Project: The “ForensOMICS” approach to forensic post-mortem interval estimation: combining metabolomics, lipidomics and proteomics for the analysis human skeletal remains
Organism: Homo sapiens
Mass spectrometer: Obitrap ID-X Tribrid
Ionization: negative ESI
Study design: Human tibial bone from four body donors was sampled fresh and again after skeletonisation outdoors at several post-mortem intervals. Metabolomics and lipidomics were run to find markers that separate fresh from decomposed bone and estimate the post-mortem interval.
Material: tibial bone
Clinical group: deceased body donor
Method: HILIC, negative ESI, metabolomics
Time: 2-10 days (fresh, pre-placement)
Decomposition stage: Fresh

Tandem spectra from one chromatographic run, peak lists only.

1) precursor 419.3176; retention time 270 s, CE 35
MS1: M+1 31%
strong (>30%): 89.024 148.956 216.944 357.282
medium (5-30%): 64.956 314.954 372.421

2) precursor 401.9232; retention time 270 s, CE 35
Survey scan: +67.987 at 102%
strong (>30%): 129.975
medium (5-30%): 78.089 90.876 167.174 295.339

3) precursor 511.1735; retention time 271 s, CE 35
strong (>30%): 102.956 333.072 465.168
medium (5-30%): 111.855 112.985 190.217 191.947 228.014 238.930 248.958 306.918 316.124 461.291

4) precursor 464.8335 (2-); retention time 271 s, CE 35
strong (>30%): 173.406 260.872 328.859
medium (5-30%): 104.943 113.999 121.003 121.769 122.407 148.416 158.821 190.950 205.529 206.683 222.929 225.061 263.840 266.848 395.098 396.847 427.789 541.341 563.148 747.927 852.818

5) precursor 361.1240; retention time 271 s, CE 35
strong (>30%): 61.988 147.310 173.405
medium (5-30%): 68.810 97.584 122.412 141.494 147.283 147.291 147.301 147.319 147.329 147.338 147.381 156.623 159.176 253.382 267.547 309.774

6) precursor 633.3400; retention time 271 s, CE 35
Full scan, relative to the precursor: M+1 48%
strong (>30%): 217.946 232.029 280.088 325.204 333.020 443.716 475.349 631.492

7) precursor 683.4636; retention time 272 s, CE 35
strong (>30%): 505.318 637.415
medium (5-30%): 116.027 232.830 273.329 291.203 402.205 558.664

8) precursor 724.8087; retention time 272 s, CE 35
strong (>30%): 92.128 108.074 112.986 128.980 180.174 248.960 262.744 316.887 361.774 384.873 590.273 605.355 636.514 700.672

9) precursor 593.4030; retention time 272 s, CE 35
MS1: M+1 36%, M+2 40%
strong (>30%): 104.961 126.053 265.302 291.122 353.069 563.014

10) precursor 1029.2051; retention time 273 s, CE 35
strong (>30%): 102.885 104.925 115.044 116.065 139.097 143.107 148.945 155.172 191.832 198.091 256.766 367.418 465.323 477.450

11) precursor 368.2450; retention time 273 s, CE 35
strong (>30%): 224.076 296.097 324.092
medium (5-30%): 98.123 115.973 122.969 156.998 170.078 179.017 181.034 183.050 187.111 199.044 251.998 254.051 264.034 268.066

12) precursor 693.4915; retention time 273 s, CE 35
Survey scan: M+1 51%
strong (>30%): 84.031 92.950 124.140 132.925 241.215 257.913 335.263 354.847 357.992 387.110 492.247 617.142 617.503 629.324 647.530

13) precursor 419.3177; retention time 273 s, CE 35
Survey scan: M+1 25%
strong (>30%): 89.024 148.956 357.282
medium (5-30%): 111.943 405.802

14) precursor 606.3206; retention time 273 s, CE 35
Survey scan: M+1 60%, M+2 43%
strong (>30%): 302.232 331.168 339.277 350.416 449.819 453.953 453.991 465.751 486.483 570.347

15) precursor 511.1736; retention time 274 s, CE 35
strong (>30%): 102.956 238.930 315.060 333.071 465.168
medium (5-30%): 75.952 78.105 79.082 86.922 94.956 112.985 125.104 128.845 184.237 195.896 225.999 289.969 306.856 504.884

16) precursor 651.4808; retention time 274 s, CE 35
strong (>30%): 84.111 144.844 174.955 184.135 257.097 310.932 521.008 585.523 623.092

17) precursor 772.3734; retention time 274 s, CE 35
strong (>30%): 462.284 594.381 726.476
medium (5-30%): 93.909 100.933 104.948 138.115 158.974 183.896 321.391 339.216 377.954 381.339 476.995 569.130 729.914

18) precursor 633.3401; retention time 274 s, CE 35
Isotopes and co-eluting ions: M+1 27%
strong (>30%): 195.864 237.875 242.871 509.832 577.439

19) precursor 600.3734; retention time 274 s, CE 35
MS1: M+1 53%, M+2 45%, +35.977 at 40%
strong (>30%): 149.065 184.894 193.824 194.248 267.913 273.326 283.842 327.961 407.451 538.093 554.369

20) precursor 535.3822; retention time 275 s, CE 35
strong (>30%): 78.922 89.024 90.108 102.865 130.085 222.866 250.835 345.094 481.297

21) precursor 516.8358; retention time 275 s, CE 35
strong (>30%): 86.021 125.097 169.024 176.900 244.886 260.978 292.025 312.874 368.211 380.862

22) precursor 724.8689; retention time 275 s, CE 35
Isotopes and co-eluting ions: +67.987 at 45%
strong (>30%): 85.095 112.985 169.110 215.244 224.789 234.002 248.900 248.960 266.916 311.333 316.889 384.874 636.473 723.042

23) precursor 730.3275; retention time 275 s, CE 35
strong (>30%): 158.975 462.288 552.339 594.385 684.436
medium (5-30%): 100.933 137.062 149.938 282.754 336.265 442.036 471.774 634.831 672.143

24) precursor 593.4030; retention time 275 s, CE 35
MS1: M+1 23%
strong (>30%): 108.995 135.851 234.184 276.790 277.995 534.344

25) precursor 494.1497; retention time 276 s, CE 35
strong (>30%): 168.905 225.999 315.836 316.048 358.095 360.695 366.911 448.145

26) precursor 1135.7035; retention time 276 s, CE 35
strong (>30%): 1135.702
medium (5-30%): 116.078 189.810 265.200 338.897 398.485 524.610 563.920 969.936

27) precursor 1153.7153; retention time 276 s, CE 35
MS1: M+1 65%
strong (>30%): 1153.715
medium (5-30%): 116.893 147.105 149.905 238.155 240.157 408.368 488.069 575.929 931.479 1038.930

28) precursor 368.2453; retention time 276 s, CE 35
strong (>30%): 224.076 296.097 324.091
medium (5-30%): 91.057 127.055 155.118 156.998 177.849 181.034 183.050 195.013 199.044 226.020 233.112 251.998 266.014 268.065 285.180 342.688

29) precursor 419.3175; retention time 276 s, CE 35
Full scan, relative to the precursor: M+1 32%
strong (>30%): 89.024 89.081 148.896 148.956 212.969 340.872 357.281
medium (5-30%): 100.870 119.938 216.943

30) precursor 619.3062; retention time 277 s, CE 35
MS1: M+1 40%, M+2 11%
strong (>30%): 100.933 115.920 158.975
medium (5-30%): 101.031 139.024 154.822 227.745 275.978 278.913 278.955 416.350 418.262 419.907 435.001 531.561

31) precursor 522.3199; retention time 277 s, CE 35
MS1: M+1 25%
strong (>30%): 112.986 206.068 229.271 351.390 399.977

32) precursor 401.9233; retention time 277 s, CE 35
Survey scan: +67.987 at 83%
strong (>30%): 129.975 173.404
medium (5-30%): 68.631 89.555 101.163 102.338 108.881 159.556 256.084

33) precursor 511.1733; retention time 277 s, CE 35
strong (>30%): 102.956 112.985 333.072 465.167
medium (5-30%): 73.014 231.159 238.869 238.930 241.071 261.035 290.291 306.918 315.062 331.044

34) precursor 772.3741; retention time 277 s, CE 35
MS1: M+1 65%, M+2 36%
strong (>30%): 100.933 115.920 158.975 462.284 594.382 726.477
medium (5-30%): 94.876 104.923 111.143 124.851 138.826 142.026 169.212 263.852 312.958 419.665 668.831

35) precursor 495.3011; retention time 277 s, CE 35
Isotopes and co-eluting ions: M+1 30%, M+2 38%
strong (>30%): 95.921 104.895 113.863 117.055 157.878 256.195 375.906 472.366 495.304

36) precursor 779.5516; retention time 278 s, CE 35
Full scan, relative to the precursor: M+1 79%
strong (>30%): 168.042 182.806 187.836 208.978 219.948 379.951 661.553 719.530
medium (5-30%): 117.890

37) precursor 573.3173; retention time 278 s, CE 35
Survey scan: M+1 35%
strong (>30%): 112.985
medium (5-30%): 89.106 164.927 337.251 402.057 492.448

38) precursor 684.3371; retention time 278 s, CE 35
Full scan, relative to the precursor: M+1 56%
strong (>30%): 112.985 506.320 638.420
medium (5-30%): 127.047 142.947 167.201 201.940 266.335 432.189

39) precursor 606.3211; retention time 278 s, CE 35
strong (>30%): 75.936 83.095 100.933 129.975 153.859 158.974 164.903 329.970 438.430

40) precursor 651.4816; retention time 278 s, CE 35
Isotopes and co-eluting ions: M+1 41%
strong (>30%): 191.830 213.927 419.143 481.296
